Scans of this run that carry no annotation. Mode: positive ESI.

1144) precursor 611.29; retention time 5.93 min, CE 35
449.23   100,
398.26   87,
397.27   40,
448.20   40,
450.33   34,
578.26   30,
399.30   25,
195.09   14,
437.19   13,
366.20   12,
579.36   11,
369.25   10,
436.21   7,
196.11   7,
368.40   6,
365.27   6,
438.17   5,
367.28   5

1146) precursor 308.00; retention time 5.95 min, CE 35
280.05   100,
244.02   86,
265.87   47,
201.98   25,
245.15   12,
209.03   9,
174.99   8,
208.11   6,
238.00   3,
223.00   3,
180.12   2,
216.14   2

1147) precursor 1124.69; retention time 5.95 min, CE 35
1065.65   100,
1066.59   89,
1106.61   25,
1105.66   22,
994.60   8,
995.61   6,
1037.71   3,
1096.60   3,
1095.62   3,
1038.69   3,
863.53   3,
898.56   2,
899.61   1,
864.59   1,
1061.71   1,
1062.80   1,
949.65   1

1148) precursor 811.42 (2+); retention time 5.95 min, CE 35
736.60   100,
680.10   47,
1164.53   17,
737.45   16,
788.58   13,
1165.54   11,
787.80   9,
666.51   8,
680.96   8,
1065.52   8,
793.21   7,
722.37   7,
665.82   7,
722.99   6,
801.67   6,
1221.58   6,
1222.59   6,
727.65   5

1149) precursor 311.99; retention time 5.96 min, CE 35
284.07   100,
246.05   53,
269.94   48,
248.03   28,
204.06   18,
206.05   11,
246.98   11,
211.10   8,
177.04   5,
210.12   4,
248.95   3,
227.10   3,
269.10   2,
182.15   2,
179.07   2,
209.13   2,
241.99   2,
244.13   1

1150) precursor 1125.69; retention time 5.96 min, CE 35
1066.62   100,
1067.62   50,
1106.65   23,
1107.66   14,
995.72   6,
1096.67   3,
996.70   3,
1038.75   3,
1039.63   2,
864.57   2,
1097.77   2,
899.58   2,
994.78   1,
1062.67   1,
1038.12   1

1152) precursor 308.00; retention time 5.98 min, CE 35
279.99   100,
244.06   83,
265.98   51,
201.98   26,
245.06   12,
208.05   8,
209.07   8,
175.11   7,
180.12   3,
238.07   3,
216.10   2,
240.07   1,
223.05   1

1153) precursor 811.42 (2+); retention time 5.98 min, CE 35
736.63   100,
680.49   34,
679.83   22,
788.11   18,
737.38   16,
666.15   14,
1164.55   14,
722.65   12,
1165.57   10,
793.33   9,
1222.60   7,
1065.46   7,
801.74   6,
1221.59   6,
727.62   6,
788.98   5,
1066.50   4,
994.45   4

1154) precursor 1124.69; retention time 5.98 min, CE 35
1066.64   100,
1065.64   66,
1106.67   25,
1105.66   16,
995.62   8,
994.67   5,
1096.68   4,
1095.64   3,
1038.64   3,
899.59   2,
863.62   2,
1037.62   2,
864.51   2,
949.73   2,
898.67   1,
1062.63   1,
1067.59   1

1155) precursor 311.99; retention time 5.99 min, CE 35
283.98   100,
246.05   56,
270.00   52,
248.01   34,
204.01   18,
247.05   12,
206.03   7,
176.95   6,
211.02   6,
210.03   5,
179.02   5,
209.01   4,
249.13   3,
208.17   3,
218.00   2,
282.27   2,
182.12   2,
180.15   1

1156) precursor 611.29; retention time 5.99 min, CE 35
449.27   100,
398.31   89,
448.31   44,
397.30   39,
578.30   30,
450.34   17,
195.14   12,
437.23   12,
366.30   11,
399.34   11,
369.21   9,
579.32   6,
365.30   6,
236.21   6,
196.15   6,
436.25   6,
368.29   5,
237.18   4

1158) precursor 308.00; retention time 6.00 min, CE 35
279.95   100,
244.08   86,
265.93   53,
202.03   29,
245.15   12,
209.13   8,
175.04   8,
208.10   7,
180.20   3,
237.93   3,
223.05   3,
216.18   2,
106.23   1

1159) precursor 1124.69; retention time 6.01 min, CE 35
1066.65   100,
1065.69   92,
1106.65   25,
1105.71   20,
994.61   7,
995.72   6,
1095.65   4,
1037.74   4,
1038.78   3,
1096.73   3,
863.54   2,
898.56   2,
1061.77   2,
899.51   2,
864.62   1,
949.72   1,
1067.42   1,
948.55   1

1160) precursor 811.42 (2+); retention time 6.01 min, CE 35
737.02   100,
680.17   58,
736.34   42,
788.25   29,
1165.63   19,
1164.58   16,
722.69   15,
680.95   15,
666.23   11,
1065.61   9,
793.63   9,
1222.58   7,
723.55   7,
1066.49   6,
728.01   6,
1221.56   6,
802.19   5,
995.47   5

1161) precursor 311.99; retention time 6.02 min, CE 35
284.02   100,
246.05   58,
270.10   43,
248.05   31,
204.02   20,
283.23   14,
247.09   14,
269.47   13,
206.06   9,
211.17   6,
245.24   6,
210.09   5,
177.04   5,
249.12   5,
209.18   3,
179.13   3,
205.22   3,
226.92   3

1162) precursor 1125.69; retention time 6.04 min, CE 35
1066.59   100,
1067.64   91,
1106.65   25,
1107.64   25,
995.65   8,
996.72   5,
1038.75   4,
1097.74   4,
1096.63   3,
1039.60   3,
865.50   2,
899.58   2,
1063.78   2,
864.49   2,
950.64   1,
949.60   1

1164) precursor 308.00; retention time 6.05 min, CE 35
280.06   100,
244.06   86,
265.93   52,
202.06   26,
245.11   11,
175.06   7,
208.16   6,
209.16   6,
180.13   3,
237.99   2,
216.01   2,
106.23   1,
223.04   1

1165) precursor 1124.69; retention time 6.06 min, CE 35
1066.66   100,
1065.70   84,
1106.64   27,
1105.70   19,
995.63   7,
994.55   7,
1038.68   4,
1096.77   4,
1095.61   3,
1037.69   3,
864.53   2,
863.59   2,
899.63   2,
1067.54   2,
1062.78   2,
898.57   1,
949.70   1,
1061.64   1

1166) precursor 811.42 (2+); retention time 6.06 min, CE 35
736.64   100,
680.10   47,
788.13   17,
737.45   16,
1164.49   14,
1165.54   10,
723.09   9,
666.51   8,
665.79   7,
793.16   7,
1221.56   7,
680.94   6,
722.38   6,
1065.51   6,
801.81   5,
1222.55   5,
789.04   5,
727.79   5

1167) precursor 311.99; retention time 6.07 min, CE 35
284.01   100,
246.03   67,
269.93   64,
248.07   35,
203.93   18,
283.25   15,
247.05   14,
206.09   10,
210.09   5,
241.99   5,
211.05   4,
177.00   4,
249.18   4,
209.24   3,
208.09   3,
182.12   3,
179.12   2,
226.97   2

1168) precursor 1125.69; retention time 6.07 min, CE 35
1066.72   100,
1067.63   97,
1106.64   28,
1107.69   26,
1066.08   18,
996.68   6,
995.73   6,
1096.74   5,
1039.67   4,
1038.62   4,
1097.71   4,
995.06   3,
864.37   3,
1063.66   2,
899.54   2,
949.64   1,
865.48   1,
950.69   1

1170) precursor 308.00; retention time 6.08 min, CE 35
280.05   100,
244.05   88,
265.92   52,
201.97   27,
245.12   13,
175.05   9,
209.18   7,
208.10   6,
180.14   4,
238.07   3,
222.98   3,
216.15   2,
240.14   2,
106.15   1

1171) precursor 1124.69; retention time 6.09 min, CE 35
1066.63   100,
1065.69   98,
1106.65   25,
1105.69   22,
995.61   8,
994.58   7,
1038.68   4,
1096.71   3,
1095.74   3,
1037.60   3,
863.50   2,
864.56   2,
898.63   2,
1061.64   2,
899.59   2,
1067.51   1,
881.53   1,
1062.72   1

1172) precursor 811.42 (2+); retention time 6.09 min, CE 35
736.65   100,
680.08   48,
737.48   23,
788.26   16,
1165.59   13,
1164.57   11,
680.98   10,
666.51   9,
722.71   9,
789.00   7,
665.80   6,
1166.59   5,
801.76   5,
1066.49   5,
1221.62   5,
728.00   4,
308.14   4,
1222.68   4

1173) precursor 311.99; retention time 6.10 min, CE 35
284.07   100,
246.05   63,
269.91   52,
248.08   31,
204.02   20,
247.09   14,
283.24   13,
205.98   10,
177.04   6,
211.12   6,
210.18   5,
209.19   4,
249.13   4,
242.09   3,
179.12   3,
182.06   2,
208.12   2,
203.34   2

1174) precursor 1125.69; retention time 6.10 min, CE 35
1066.55   100,
1067.62   99,
1107.63   27,
1106.61   23,
996.57   7,
995.60   6,
1097.65   4,
1096.62   4,
1039.62   4,
1038.63   4,
864.61   2,
899.52   2,
865.53   2,
1063.72   1,
900.64   1,
1068.76   1,
949.62   1,
994.71   1

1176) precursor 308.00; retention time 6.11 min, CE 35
279.99   100,
244.06   84,
266.02   52,
202.02   30,
245.18   11,
209.19   8,
175.01   8,
208.07   7,
180.18   3,
238.07   3,
216.02   2,
222.96   2

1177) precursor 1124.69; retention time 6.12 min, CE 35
1066.63   100,
1065.63   59,
1106.68   21,
1105.81   17,
995.68   7,
994.61   5,
1038.65   4,
1096.66   3,
1037.70   3,
863.48   2,
1095.68   2,
864.46   2,
1062.82   1,
1067.73   1,
899.65   1,
1061.76   1

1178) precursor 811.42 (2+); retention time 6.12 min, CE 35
736.63   100,
680.58   30,
679.92   29,
788.16   19,
737.45   18,
1164.55   15,
722.68   15,
1165.56   11,
666.59   8,
1065.47   8,
665.81   8,
1221.58   7,
793.17   7,
727.73   6,
1066.54   5,
1222.54   5,
794.02   5,
994.43   4

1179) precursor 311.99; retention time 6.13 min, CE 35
283.98   100,
246.05   61,
270.03   55,
248.10   28,
203.99   19,
247.08   18,
283.27   17,
206.04   11,
176.90   7,
211.17   7,
210.16   6,
269.13   5,
245.16   4,
249.14   4,
242.11   3,
179.05   3,
209.17   3,
182.13   2

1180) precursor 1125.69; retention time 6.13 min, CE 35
1067.63   100,
1066.61   50,
1107.70   29,
1106.73   9,
996.61   5,
1039.66   5,
1097.65   4,
995.59   4,
1038.53   2,
864.55   2,
1096.55   2,
865.43   2,
1063.66   1,
1068.74   1,
900.66   1

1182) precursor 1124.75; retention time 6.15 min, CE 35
1066.62   100,
1106.60   27,
1065.76   15,
995.60   9,
1067.65   5,
1096.64   4,
1038.72   3,
864.64   2,
899.70   2,
1107.76   2,
863.74   2,
994.56   2,
1062.64   1

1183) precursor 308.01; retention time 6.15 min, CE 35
279.98   100,
244.04   88,
265.95   51,
202.05   28,
245.10   12,
208.07   9,
175.07   7,
209.17   7,
216.15   3,
238.01   3,
180.04   2,
223.03   2

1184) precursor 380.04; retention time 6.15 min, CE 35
311.92   100,
312.52   1

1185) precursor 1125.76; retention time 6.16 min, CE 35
1067.60   100,
1107.69   41,
1066.87   12,
1097.79   10,
1039.70   9,
996.59   7,
1068.57   4,
857.75   4,
865.48   3,
837.40   2,
742.54   2,
864.74   2,
1098.81   2,
1040.66   2,
863.69   2,
995.50   2,
800.85   2,
710.42   2

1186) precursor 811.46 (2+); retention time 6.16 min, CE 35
736.72   100,
680.18   50,
737.41   28,
788.57   19,
1165.62   15,
666.26   14,
1164.60   14,
722.74   14,
681.05   11,
1066.43   7,
787.84   7,
1166.61   6,
794.00   5,
1065.45   5,
793.23   5,
1222.55   5,
1221.55   5,
994.48   4

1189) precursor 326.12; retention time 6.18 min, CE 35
289.93   100,
272.06   28,
289.20   19,
282.05   19,
259.99   10,
254.02   9,
308.15   8,
269.15   8,
162.97   7,
164.03   6,
259.33   4,
145.05   4,
264.27   4,
127.18   3,
217.83   3,
223.58   3,
199.86   3,
258.60   3

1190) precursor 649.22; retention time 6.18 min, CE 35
305.18   100,
594.46   96,
325.14   76,
621.37   60,
603.35   35

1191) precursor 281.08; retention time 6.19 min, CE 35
217.10   100,
152.12   5,
262.96   1

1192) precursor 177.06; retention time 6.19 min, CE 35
134.09   100,
61.10   26

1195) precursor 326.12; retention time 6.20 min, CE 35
289.77   100,
272.02   26,
282.02   11,
259.98   9,
254.03   9,
269.28   8,
307.88   7,
162.94   7,
163.98   5,
146.11   4,
128.07   4,
145.10   4,
127.06   3,
230.14   3,
259.08   3,
264.15   2,
218.02   2,
224.14   2

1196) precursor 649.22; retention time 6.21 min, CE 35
456.11   100,
437.34   62,
631.70   61

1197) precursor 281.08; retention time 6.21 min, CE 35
217.11   100,
152.15   5

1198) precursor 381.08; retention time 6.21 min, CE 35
312.96   100,
311.95   41,
219.13   23,
290.64   14,
291.30   8,
362.99   6,
116.18   3,
234.40   3,
235.47   2,
201.36   2,
200.71   1,
160.20   1,
313.59   1

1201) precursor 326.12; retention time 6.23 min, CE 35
289.95   100,
272.07   32,
289.34   26,
282.09   16,
307.95   10,
260.15   10,
254.03   9,
269.14   9,
162.92   8,
163.89   7,
259.47   7,
145.10   5,
146.16   4,
127.18   4,
128.16   4,
224.14   3,
258.79   2,
241.89   2

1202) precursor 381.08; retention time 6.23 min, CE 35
313.03   100,
311.90   31,
219.15   15,
290.77   7,
363.25   4,
273.32   3,
201.00   1,
321.05   1

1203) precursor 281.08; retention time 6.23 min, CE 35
217.09   100,
152.15   6

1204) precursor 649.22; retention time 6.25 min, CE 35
473.05   100,
288.62   64,
550.82   63,
480.17   32

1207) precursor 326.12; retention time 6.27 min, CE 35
289.88   100,
271.96   30,
282.03   20,
289.15   14,
259.95   12,
308.03   9,
268.70   8,
254.21   8,
162.95   7,
269.37   7,
146.08   7,
164.03   7,
127.15   5,
128.09   5,
145.00   4,
248.16   4,
270.15   4,
224.18   3

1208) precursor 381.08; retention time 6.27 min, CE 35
312.97   100,
312.04   30,
219.03   15,
290.13   4,
291.10   3,
201.05   2,
362.97   2

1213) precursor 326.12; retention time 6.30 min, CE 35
289.91   100,
271.99   21,
282.04   21,
289.20   18,
254.08   11,
259.83   9,
308.03   9,
163.04   8,
269.19   7,
164.06   6,
145.02   5,
270.14   5,
271.18   5,
127.13   5,
259.17   4,
128.10   4,
146.16   4,
224.19   3

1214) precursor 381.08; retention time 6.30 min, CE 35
312.97   100,
312.03   44,
218.98   28,
290.85   9,
363.13   3,
201.19   2,
145.99   1

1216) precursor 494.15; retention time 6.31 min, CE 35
152.21   100,
475.93   19,
313.36   7,
331.13   5,
331.85   4,
314.05   3,
342.99   2,
204.04   1,
273.13   1,
324.89   1,
291.11   1,
216.28   1

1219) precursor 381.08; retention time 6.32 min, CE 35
313.03   100,
311.94   35,
219.11   27,
291.17   15,
201.00   11,
290.28   3,
321.13   3,
362.96   3,
273.04   2,
230.18   1,
195.27   1,
315.22   1,
332.76   1,
235.07   1

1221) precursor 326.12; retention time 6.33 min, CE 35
289.76   100,
269.20   58,
281.98   22,
272.14   20,
268.25   14,
259.91   12,
270.20   8,
254.12   7,
308.00   7,
271.52   6,
163.08   4,
145.98   3,
127.33   3,
128.08   3,
259.08   3,
164.04   3,
248.05   3,
200.10   3

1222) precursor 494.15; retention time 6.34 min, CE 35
152.04   100,
475.93   10,
331.72   8,
314.05   6,
313.25   4,
373.89   3,
440.24   1

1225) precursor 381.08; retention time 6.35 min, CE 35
312.97   100,
219.10   33,
312.01   31,
201.09   15,
290.75   4

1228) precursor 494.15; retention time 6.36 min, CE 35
152.13   100,
313.87   10,
331.66   4,
476.02   3,
362.40   2,
331.02   2

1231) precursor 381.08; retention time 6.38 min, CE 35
313.05   100,
311.96   51,
200.92   33,
219.01   33,
290.69   2,
135.34   1

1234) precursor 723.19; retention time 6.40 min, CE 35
440.82   100

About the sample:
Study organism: Brassica oleracea var. capitata
Mass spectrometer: LTQ-FT (Thermo Fisher Scientific)
Run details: organism: Brassica oleracea var. capitata; treatment: 0t compost; cultivar: YR Seisyun; tissue: leaf
Dataset: Effect of compost for cabbage metabolites
